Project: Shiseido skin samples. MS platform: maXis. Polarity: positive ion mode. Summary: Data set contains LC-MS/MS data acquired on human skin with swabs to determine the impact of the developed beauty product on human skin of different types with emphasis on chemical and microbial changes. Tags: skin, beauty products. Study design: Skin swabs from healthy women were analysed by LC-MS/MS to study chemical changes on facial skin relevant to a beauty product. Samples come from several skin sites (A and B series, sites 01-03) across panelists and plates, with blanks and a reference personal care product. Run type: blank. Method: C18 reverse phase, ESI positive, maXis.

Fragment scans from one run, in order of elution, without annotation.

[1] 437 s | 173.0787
155.968: 128
173.078: 999

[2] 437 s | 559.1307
117.091: 75
223.136: 63
287.137: 46
291.234: 44
303.229: 55
307.268: 60
314.280: 58
363.349: 61
373.096: 75
374.103: 48
452.849: 43
556.361: 48
556.528: 58
557.098: 45
557.330: 111
557.364: 57
557.428: 44
559.130: 999

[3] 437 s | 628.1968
223.062: 486
225.045: 324
281.053: 206
285.008: 443
297.081: 296
299.060: 326
300.069: 120
301.056: 119
355.072: 825
356.075: 260
357.066: 136
371.102: 999
372.104: 445
373.093: 253
374.096: 114
389.107: 112
445.127: 181
446.118: 198

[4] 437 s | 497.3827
98.985: 152
216.081: 133
225.184: 185
229.074: 133
238.063: 194
313.376: 131
321.318: 144
339.196: 161
342.745: 212
359.282: 139
368.283: 384
399.231: 179
405.279: 215
454.244: 214
461.113: 194
461.414: 188
471.116: 217
497.378: 999

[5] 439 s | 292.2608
99.082: 119
101.063: 167
151.078: 178
167.070: 141
233.027: 180
292.261: 999

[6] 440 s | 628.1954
223.066: 999
281.050: 255
285.022: 183
297.088: 175
299.063: 686
300.055: 210
303.018: 171
330.224: 148
355.069: 601
356.079: 248
357.066: 260
359.031: 214
371.104: 867
372.102: 352
373.093: 378
433.273: 146
445.116: 300
446.122: 197

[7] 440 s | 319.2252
97.102: 155
100.078: 161
133.154: 25
147.117: 155
160.055: 146
176.016: 26
205.157: 103
290.018: 25
309.245: 147
317.120: 60
317.203: 135
319.224: 999

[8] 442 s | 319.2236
110.931: 20
193.052: 61
205.192: 79
257.173: 83
275.158: 97
277.219: 37
303.253: 95
304.981: 57
319.226: 999

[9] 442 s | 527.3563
161.093: 52
173.078: 43
184.175: 48
227.280: 74
240.117: 45
242.161: 63
313.297: 44
331.306: 97
359.282: 61
368.775: 64
376.907: 61
429.265: 58
440.322: 53
509.408: 42
511.485: 54
515.915: 46
525.333: 174
527.354: 999

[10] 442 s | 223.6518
95.876: 78
152.992: 323
161.102: 508
183.208: 393
192.000: 610
194.128: 397
194.208: 303
203.137: 111
211.137: 360
212.144: 999
215.107: 115
221.145: 643

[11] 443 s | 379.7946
155.102: 231
174.956: 231
177.911: 221
194.132: 298
206.122: 229
242.147: 361
245.001: 239
304.166: 219
341.765: 296
350.286: 330
350.771: 500
359.297: 539
359.395: 247
359.783: 367
368.287: 999
368.789: 725
369.289: 561
377.287: 235

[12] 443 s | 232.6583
132.961: 200
161.097: 314
185.128: 288
191.106: 207
193.122: 193
193.960: 53
194.132: 184
194.893: 60
202.923: 205
207.143: 202
209.957: 160
212.143: 743
212.171: 281
212.231: 228
216.780: 230
221.151: 999
229.092: 209
231.116: 179

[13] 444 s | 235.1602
134.979: 225
157.101: 180
162.107: 300
167.009: 182
185.125: 279
186.115: 195
191.125: 192
194.133: 856
197.070: 177
198.124: 227
203.141: 818
204.136: 182
211.118: 236
212.143: 999
214.121: 246
221.150: 696
223.146: 268
235.158: 177

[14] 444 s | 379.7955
164.969: 175
190.949: 192
201.047: 194
233.135: 154
241.131: 211
246.939: 158
250.145: 204
250.291: 183
296.840: 183
319.731: 204
350.271: 492
350.777: 470
351.278: 183
359.280: 454
359.780: 521
368.289: 999
368.765: 230
377.298: 500

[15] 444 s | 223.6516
100.023: 227
176.109: 270
185.123: 177
185.900: 104
194.132: 247
203.135: 616
204.113: 168
206.978: 258
207.032: 127
210.072: 188
212.143: 553
213.138: 306
221.150: 999

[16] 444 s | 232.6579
108.012: 296
116.962: 175
118.985: 129
136.073: 226
155.010: 175
162.085: 183
185.103: 261
200.127: 280
201.063: 207
203.137: 856
207.007: 191
209.060: 197
212.147: 999
214.927: 143
221.152: 611
222.151: 224
222.969: 94
231.119: 167

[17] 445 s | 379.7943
111.116: 202
180.118: 151
198.028: 159
203.138: 311
212.088: 145
225.183: 146
238.137: 157
243.147: 149
246.105: 238
313.176: 151
337.225: 199
350.775: 261
359.285: 517
359.896: 166
360.782: 182
368.284: 999
368.780: 456
377.296: 202

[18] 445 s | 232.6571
111.113: 149
160.865: 96
176.122: 116
176.167: 79
177.123: 318
189.134: 248
194.135: 576
203.142: 219
212.142: 191
221.029: 197
221.149: 999
231.088: 228

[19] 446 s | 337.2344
167.066: 78
213.062: 57
261.071: 62
271.095: 31
296.150: 36
313.039: 19
315.183: 64
315.739: 52
319.259: 45
329.280: 83
335.221: 50
335.256: 131
335.293: 85
337.236: 999

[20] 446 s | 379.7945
102.013: 417
204.109: 332
223.135: 352
235.135: 362
242.117: 369
247.111: 410
285.157: 318
303.107: 291
313.178: 535
327.157: 318
337.234: 295
350.280: 532
354.268: 301
359.277: 779
359.781: 999
362.302: 329
368.287: 965
368.794: 332

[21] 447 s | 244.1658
97.102: 439
116.968: 272
170.997: 223
176.124: 295
177.120: 280
185.129: 791
185.796: 57
185.815: 83
203.141: 999
212.144: 636
213.026: 106
215.097: 431
221.147: 91
224.164: 72
234.814: 106

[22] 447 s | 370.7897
166.070: 211
185.137: 174
212.150: 257
233.145: 177
269.047: 160
285.013: 239
341.774: 170
350.275: 390
351.790: 174
355.069: 270
357.074: 174
359.282: 999
359.785: 396
360.800: 284
368.273: 298
368.784: 324
369.279: 934
370.795: 170

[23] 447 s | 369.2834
85.099: 120
173.139: 85
194.136: 153
210.138: 91
224.136: 103
242.274: 75
244.143: 115
257.181: 69
285.003: 73
299.056: 89
331.299: 80
341.274: 107
350.272: 272
359.282: 270
359.783: 211
359.913: 100
367.261: 126
369.285: 999

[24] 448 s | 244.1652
147.080: 282
150.027: 201
152.088: 239
176.123: 435
185.128: 845
186.115: 219
188.117: 239
194.134: 999
198.129: 169
203.136: 194
208.233: 257
212.143: 564
221.152: 939
233.089: 138
233.154: 242

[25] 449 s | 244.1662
116.968: 168
176.078: 307
184.119: 310
194.134: 999
203.139: 455
212.156: 266
221.152: 677
225.098: 476
225.216: 145
233.165: 183
239.105: 216

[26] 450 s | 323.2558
83.010: 656
97.102: 356
109.025: 248
109.098: 321
123.115: 296
260.247: 239
304.232: 130
305.239: 213
307.196: 293
317.120: 325
321.251: 487
321.287: 255
321.320: 38
323.255: 999

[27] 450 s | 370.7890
95.013: 170
182.110: 146
207.145: 141
223.119: 161
224.139: 348
233.135: 234
242.145: 267
252.155: 146
299.064: 150
352.320: 203
354.307: 149
359.278: 664
359.776: 277
360.281: 313
365.379: 172
368.283: 999
368.787: 407
369.284: 674

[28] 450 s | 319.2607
111.118: 999
162.036: 895
163.977: 518
243.071: 528
255.308: 170

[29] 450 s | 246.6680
100.974: 333
154.082: 152
162.109: 131
167.024: 138
172.998: 94
176.127: 131
181.107: 125
185.128: 703
186.125: 175
203.137: 738
212.143: 999
212.202: 120
213.141: 121
221.150: 801
223.217: 122
226.143: 115
229.097: 99
233.155: 121

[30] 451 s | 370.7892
146.120: 239
206.120: 239
212.143: 221
223.129: 265
224.138: 346
233.137: 250
242.142: 361
266.996: 250
268.985: 217
289.145: 226
341.784: 228
347.156: 324
355.065: 784
359.284: 377
359.779: 793
368.287: 999
368.790: 430
369.256: 815

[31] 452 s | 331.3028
79.020: 13
95.016: 23
97.034: 10
97.048: 10
99.068: 10
113.076: 17
117.073: 45
121.068: 18
131.088: 39
132.089: 15
147.082: 50
149.098: 34
156.185: 9
253.293: 19
295.282: 17
313.293: 191
314.293: 67
331.302: 999

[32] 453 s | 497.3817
235.126: 62
283.269: 76
301.097: 67
330.241: 90
353.263: 63
359.785: 102
360.274: 64
368.789: 92
377.768: 77
385.171: 59
436.238: 139
453.302: 89
458.801: 68
463.309: 79
477.412: 74
479.380: 54
494.353: 58
497.384: 999

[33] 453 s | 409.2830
116.055: 124
138.064: 81
138.984: 87
154.987: 116
155.020: 109
156.996: 175
173.992: 78
176.006: 83
191.003: 130
207.102: 66
215.125: 109
215.921: 135
326.784: 91
359.771: 85
367.293: 76
380.065: 136
407.289: 268
409.278: 999

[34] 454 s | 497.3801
203.147: 85
205.087: 73
235.211: 71
260.116: 50
267.260: 53
334.211: 63
367.265: 44
368.289: 58
387.261: 111
452.271: 49
453.264: 50
471.171: 55
477.318: 50
479.409: 47
495.303: 49
495.371: 63
495.457: 73
497.383: 999

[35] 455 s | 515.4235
164.130: 115
185.131: 119
203.186: 114
215.131: 218
242.139: 140
341.277: 130
350.271: 196
359.279: 776
359.781: 413
368.285: 999
368.789: 397
369.290: 277
377.180: 130
377.815: 138
506.340: 131
513.325: 128
513.377: 361
515.427: 360

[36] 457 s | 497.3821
105.072: 71
169.039: 56
198.081: 52
215.130: 66
241.160: 54
295.197: 61
331.215: 60
355.201: 50
359.280: 89
360.275: 50
375.224: 48
382.268: 55
432.813: 66
441.216: 78
442.214: 48
481.194: 48
495.362: 100
497.378: 999

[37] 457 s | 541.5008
137.014: 326
141.188: 320
223.147: 300
241.039: 365
287.112: 370
300.067: 290
313.292: 658
317.123: 296
331.304: 442
342.305: 302
359.291: 999
372.101: 495
373.099: 652
374.097: 445
400.398: 341
539.353: 377
539.402: 575
539.523: 418

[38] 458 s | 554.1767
207.033: 150
223.063: 999
224.065: 128
225.043: 248
266.997: 121
268.982: 93
281.055: 108
285.007: 175
297.085: 290
299.060: 657
300.064: 150
355.069: 541
356.070: 255
357.064: 223
371.104: 999
372.105: 561
373.099: 308
374.095: 119

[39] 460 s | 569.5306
99.029: 877
213.153: 496
269.212: 496
270.006: 741
276.935: 476
317.252: 789
344.298: 754
379.010: 544
404.281: 517
460.698: 707
470.230: 455
471.974: 571
549.269: 823
553.531: 557
566.326: 999
566.431: 734
567.289: 720
567.390: 789

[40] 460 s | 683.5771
224.134: 171
341.269: 198
350.275: 227
350.780: 91
351.270: 95
353.284: 999
354.286: 273
359.285: 395
359.784: 239
360.279: 214
368.286: 408
368.789: 427
369.285: 198
515.422: 270
515.926: 444
516.425: 120
516.923: 86
643.593: 110

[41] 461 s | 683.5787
215.129: 80
350.773: 124
353.285: 999
354.286: 228
355.285: 111
359.177: 77
359.283: 546
359.783: 350
360.280: 159
368.286: 558
368.790: 220
369.290: 203
369.790: 84
515.426: 424
515.929: 249
516.429: 366
516.926: 164
643.589: 110

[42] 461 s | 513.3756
200.133: 92
209.112: 109
232.791: 107
350.275: 174
359.283: 309
360.294: 90
360.428: 120
368.283: 438
368.785: 446
369.287: 212
374.189: 78
375.333: 100
377.800: 80
495.337: 82
507.494: 75
511.362: 911
511.417: 134
513.374: 999

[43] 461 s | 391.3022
164.979: 119
185.130: 185
186.133: 151
281.782: 120
283.265: 169
299.107: 140
341.264: 189
350.298: 121
353.285: 192
359.284: 717
360.282: 151
368.289: 999
368.800: 415
369.279: 163
370.284: 219
378.296: 128
389.256: 187
389.301: 272

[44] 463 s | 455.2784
189.016: 109
235.165: 162
248.939: 68
273.069: 81
288.065: 105
305.856: 130
315.153: 52
369.279: 76
371.229: 385
371.270: 92
413.179: 111
433.256: 106
435.227: 92
445.294: 64
453.279: 32
453.314: 106
453.368: 134
455.282: 999

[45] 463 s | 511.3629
202.131: 125
245.084: 65
256.962: 52
331.308: 92
357.260: 50
363.241: 96
364.824: 58
381.297: 46
411.161: 73
462.782: 74
469.384: 57
492.911: 94
507.947: 101
508.424: 143
508.572: 111
509.343: 119
509.466: 112
511.360: 999

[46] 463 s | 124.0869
121.949: 25
124.086: 999

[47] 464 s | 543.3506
202.033: 160
231.213: 176
271.234: 156
287.105: 413
289.106: 257
292.941: 158
321.920: 237
332.316: 160
343.173: 244
346.160: 163
359.300: 261
368.299: 241
450.681: 173
455.299: 189
498.324: 178
525.330: 217
540.875: 187
543.350: 999

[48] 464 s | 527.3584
140.957: 74
190.143: 115
218.925: 67
243.123: 95
254.960: 78
287.104: 97
334.190: 111
337.228: 87
355.788: 92
362.074: 272
363.073: 123
425.241: 90
430.324: 93
506.428: 113
507.451: 74
510.346: 106
525.340: 790
527.355: 999

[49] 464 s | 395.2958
127.074: 54
194.085: 40
233.158: 42
241.154: 44
263.213: 57
267.271: 36
294.090: 38
311.214: 34
353.285: 999
353.382: 45
354.286: 181
355.284: 34
358.278: 71
379.314: 38
379.352: 32
393.225: 38
393.297: 124
393.329: 66

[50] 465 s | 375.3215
122.071: 56
163.108: 82
186.090: 25
303.164: 64
334.287: 50
335.254: 77
355.302: 32
359.314: 67
370.795: 56
372.107: 37
373.177: 88
373.311: 68
375.323: 999

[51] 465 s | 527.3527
185.127: 78
192.989: 55
197.132: 71
225.045: 69
242.954: 76
282.072: 59
288.050: 78
362.069: 217
364.771: 71
408.306: 74
421.123: 65
496.273: 68
509.298: 58
510.349: 61
524.414: 61
525.339: 440
525.373: 293
527.356: 999

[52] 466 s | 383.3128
139.111: 274
147.917: 57
211.076: 290
282.004: 251
288.211: 286
311.331: 162
337.128: 207
338.344: 999
340.082: 194
341.179: 115
351.797: 239
352.798: 325
360.806: 239
377.343: 169
381.246: 267
381.325: 490
383.312: 945

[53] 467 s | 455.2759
117.096: 120
139.109: 60
147.112: 73
155.065: 84
161.129: 56
199.074: 80
261.047: 93
273.137: 119
325.222: 54
371.221: 167
372.211: 64
405.268: 60
417.264: 63
417.335: 71
435.230: 60
436.226: 65
437.151: 76
455.273: 999

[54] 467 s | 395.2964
139.113: 108
174.994: 111
195.096: 31
197.094: 91
281.060: 70
350.361: 42
353.289: 999
353.812: 59
353.955: 41
354.283: 311
355.277: 132
360.789: 123
369.788: 124
370.789: 83
374.181: 48
393.206: 84
393.300: 195
395.294: 789

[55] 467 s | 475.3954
146.116: 112
155.018: 99
164.122: 91
170.988: 103
171.015: 391
218.936: 94
221.011: 164
223.111: 122
294.171: 100
307.118: 115
368.282: 109
391.309: 272
407.322: 122
462.363: 149
472.405: 100
473.294: 609
473.409: 131
475.401: 999

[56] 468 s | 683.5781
215.127: 104
341.269: 121
350.276: 351
350.780: 172
353.285: 999
354.292: 258
359.281: 717
359.781: 152
368.286: 577
368.788: 343
369.286: 213
371.101: 137
429.086: 154
445.123: 143
515.422: 375
515.922: 458
516.425: 438
516.928: 177

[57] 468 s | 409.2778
156.997: 421
157.014: 411
157.998: 396
161.098: 385
171.014: 563
172.130: 340
172.993: 999
174.993: 573
175.009: 446
196.101: 345
208.958: 355
217.142: 502
227.047: 512
320.241: 355
375.402: 416
407.200: 558
407.291: 385
407.323: 391

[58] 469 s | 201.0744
182.095: 165
201.073: 999

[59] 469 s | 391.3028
80.950: 243
158.081: 247
179.100: 213
212.144: 193
215.126: 228
224.136: 185
232.136: 230
234.138: 365
341.269: 174
353.301: 408
358.293: 185
359.283: 999
359.786: 563
360.296: 340
368.281: 726
368.791: 279
389.248: 346
389.300: 440

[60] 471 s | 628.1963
177.144: 326
224.064: 244
268.974: 259
281.053: 388
282.050: 390
298.082: 286
299.061: 450
300.068: 273
319.218: 271
325.028: 246
333.282: 348
341.015: 256
355.065: 651
357.094: 253
371.100: 999
372.094: 323
374.096: 291
375.113: 244

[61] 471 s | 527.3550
172.019: 71
199.077: 65
200.080: 49
217.142: 116
268.999: 58
281.046: 95
282.022: 82
290.120: 70
336.018: 67
355.778: 51
390.219: 69
422.855: 50
433.329: 57
453.798: 60
472.394: 68
507.500: 71
525.346: 552
527.354: 999

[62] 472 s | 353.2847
95.016: 27
131.088: 19
147.084: 15
313.292: 88
314.295: 17
331.301: 440
332.306: 70
333.301: 27
349.313: 43
350.315: 28
353.284: 999

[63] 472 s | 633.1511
150.145: 109
214.991: 112
227.037: 110
273.133: 101
292.898: 154
305.241: 167
306.273: 118
323.257: 188
371.093: 109
372.112: 150
373.098: 116
456.142: 104
469.352: 103
507.292: 116
545.717: 144
619.373: 106
631.552: 106
633.151: 999

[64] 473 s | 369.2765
196.953: 126
224.131: 326
233.139: 159
242.143: 291
313.142: 148
341.272: 131
341.800: 217
344.274: 124
350.275: 232
350.298: 266
350.791: 109
355.059: 150
356.071: 193
357.990: 178
359.282: 407
367.255: 120
367.303: 150
369.281: 999

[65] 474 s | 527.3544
109.046: 74
233.172: 86
236.917: 51
256.276: 70
281.926: 59
311.208: 49
331.303: 53
367.275: 78
389.293: 65
411.276: 48
455.290: 49
465.280: 67
474.397: 59
509.348: 53
511.362: 73
524.327: 51
525.341: 457
527.359: 999

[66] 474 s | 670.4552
171.016: 111
309.295: 108
337.234: 106
342.789: 100
351.284: 108
355.072: 90
360.308: 127
385.240: 105
414.257: 90
419.993: 119
429.085: 162
507.417: 100
507.931: 258
508.433: 279
604.833: 89
627.322: 122
668.491: 192
670.460: 999

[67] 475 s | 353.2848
95.015: 20
99.063: 14
117.074: 29
125.132: 16
131.090: 35
132.090: 13
145.103: 14
313.291: 112
314.291: 16
331.303: 422
332.306: 70
333.309: 17
349.313: 53
350.315: 15
353.284: 999

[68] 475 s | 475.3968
140.023: 87
153.001: 263
169.079: 100
171.012: 774
173.015: 89
198.989: 83
222.103: 81
223.115: 130
224.057: 87
239.118: 134
242.103: 102
391.308: 88
430.443: 87
455.349: 81
458.804: 140
473.296: 384
473.364: 316
475.393: 999

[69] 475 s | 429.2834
140.904: 21
148.090: 117
176.104: 100
177.131: 113
245.083: 74
306.313: 37
311.291: 73
369.265: 86
373.354: 95
376.121: 20
385.242: 61
395.365: 47
410.841: 89
427.269: 57
427.394: 43
429.282: 999

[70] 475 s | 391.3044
221.151: 189
224.132: 444
342.173: 185
342.993: 204
349.309: 207
350.273: 215
350.769: 185
353.282: 999
359.277: 509
359.394: 220
359.782: 185
367.284: 272
368.286: 387
368.787: 929
369.282: 270
387.262: 180
389.243: 228
389.293: 377

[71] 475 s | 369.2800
121.068: 655
165.163: 540
203.136: 520
266.994: 999
268.973: 655
285.011: 796
286.001: 439
299.124: 432
318.198: 493
349.307: 675
350.273: 614
351.303: 486
353.283: 439
355.071: 877
359.232: 533
359.287: 540
367.250: 581
367.289: 729

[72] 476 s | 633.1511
223.066: 89
226.048: 123
241.213: 79
295.704: 123
299.070: 105
302.216: 74
309.710: 88
321.210: 79
356.083: 97
359.784: 108
362.030: 70
371.108: 92
406.277: 78
607.233: 93
631.344: 93
631.423: 165
631.487: 153
633.150: 999

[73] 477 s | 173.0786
130.040: 161
130.059: 117
173.080: 999

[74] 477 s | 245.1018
97.014: 127
132.939: 100
152.989: 112
169.037: 136
175.098: 133
176.120: 172
183.994: 116
185.127: 223
189.116: 127
194.133: 192
203.111: 71
203.137: 141
212.145: 194
212.207: 93
221.148: 999
233.156: 370
233.919: 53
245.103: 805
